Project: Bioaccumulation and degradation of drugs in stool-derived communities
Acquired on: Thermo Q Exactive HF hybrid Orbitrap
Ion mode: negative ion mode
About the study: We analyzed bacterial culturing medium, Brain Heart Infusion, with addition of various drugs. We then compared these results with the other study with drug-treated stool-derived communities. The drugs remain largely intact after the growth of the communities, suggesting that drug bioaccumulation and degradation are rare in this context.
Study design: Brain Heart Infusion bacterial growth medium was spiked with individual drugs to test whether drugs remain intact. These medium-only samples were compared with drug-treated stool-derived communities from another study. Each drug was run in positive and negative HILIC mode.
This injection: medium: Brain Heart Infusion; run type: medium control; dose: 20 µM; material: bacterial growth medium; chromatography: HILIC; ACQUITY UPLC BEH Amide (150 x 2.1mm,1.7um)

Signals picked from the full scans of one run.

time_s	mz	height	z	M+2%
20	115.920	1.3e6	-	-
20	187.941	1.1e6	-	-
20	100.933	1.1e6	-	-
20	299.919	9.2e5	1	-
20	173.926	7.9e5	-	-
20	144.923	7.7e5	-	-
20	232.931	6.2e5	1	-
20	362.876	6.0e5	1	-
20	121.029	5.8e5	1	-
20	229.937	3.1e5	-	-
20	218.929	3.0e5	-	-
20	265.851	2.9e5	-	-
20	129.936	2.7e5	-	-
20	221.903	2.7e5	-	-
20	163.897	2.5e5	-	-
20	207.931	2.4e5	-	-
20	192.928	2.2e5	-	-
20	150.941	2.1e5	-	-
20	233.930	1.9e5	-	-
20	170.870	1.7e5	-	-
20	321.872	1.5e5	-	-
20	116.920	1.5e5	-	-
20	188.941	1.4e5	-	-
20	305.082	1.3e5	-	-
21	188.933	3.8e5	-	-
21	240.911	3.3e5	-	-
21	128.959	2.0e5	-	-
21	140.985	1.5e5	-	-
21	228.070	1.5e5	-	-
21	182.896	1.3e5	-	-
21	213.055	1.3e5	-	-
21	102.948	6.3e5	-	-
21	258.916	4.7e5	-	-
21	231.033	3.3e5	-	-
21	135.970	2.7e5	-	-
21	282.959	2.4e5	-	-
21	136.909	1.9e5	-	-
21	326.904	1.8e5	-	-
21	180.972	1.5e5	-	-
21	349.867	1.4e5	-	-
22	203.002	7.3e5	-	-
22	587.383	5.1e5	1	-
22	180.899	4.0e5	-	-
22	188.986	2.3e5	-	-
22	386.842	1.3e5	-	-
22	89.024	3.8e5	-	-
22	233.154	4.3e5	-	-
22	220.147	4.2e5	-	-
22	180.030	3.5e5	-	-
23	567.392	5.5e5	1	-
23	239.129	4.9e5	-	-
23	365.216	4.8e5	-	-
23	381.211	3.2e5	-	-
23	583.386	1.3e5	-	-
24	376.118	1.3e6	1	36
24	547.017	1.2e6	1	45
24	393.278	1.2e6	1	30
24	406.150	1.1e6	1	-
24	94.994	6.3e5	-	-
24	179.056	5.1e5	-	-
24	545.019	4.8e5	-	-
24	84.540	3.5e5	-	-
24	84.542	2.9e5	-	-
24	502.223	2.3e5	-	-
24	403.307	9.6e5	1	-
24	387.115	5.3e5	1	-
24	104.034	4.9e5	-	-
24	365.246	4.0e5	-	-
24	260.060	3.1e5	-	-
24	141.045	2.8e5	-	-
24	133.050	2.2e5	-	-
25	375.275	1.4e6	1	-
25	242.119	7.6e5	-	-
25	194.118	6.3e5	-	-
25	309.171	5.0e5	-	-
25	196.007	3.0e5	-	-
25	144.943	2.4e5	-	-
25	337.030	2.3e5	-	-
25	186.056	2.2e5	-	-
25	191.932	2.1e5	-	-
25	202.050	1.5e5	-	-
25	387.026	1.4e5	-	-
25	141.001	1.4e6	-	-
25	172.040	1.4e6	-	-
25	180.066	1.3e6	-	-
25	293.176	1.0e6	-	-
25	214.087	7.4e5	-	-
25	198.150	6.5e5	-	-
25	118.050	6.4e5	-	-
25	184.134	6.0e5	-	-
25	367.231	5.1e5	-	-
25	135.044	5.0e5	-	-
25	118.029	5.0e5	-	-
25	273.017	4.7e5	-	-
25	255.026	4.3e5	-	-
25	253.145	3.3e5	-	-
25	259.001	3.2e5	-	-
25	305.023	2.8e5	-	-
25	287.033	2.8e5	-	-
25	301.012	2.6e5	-	-
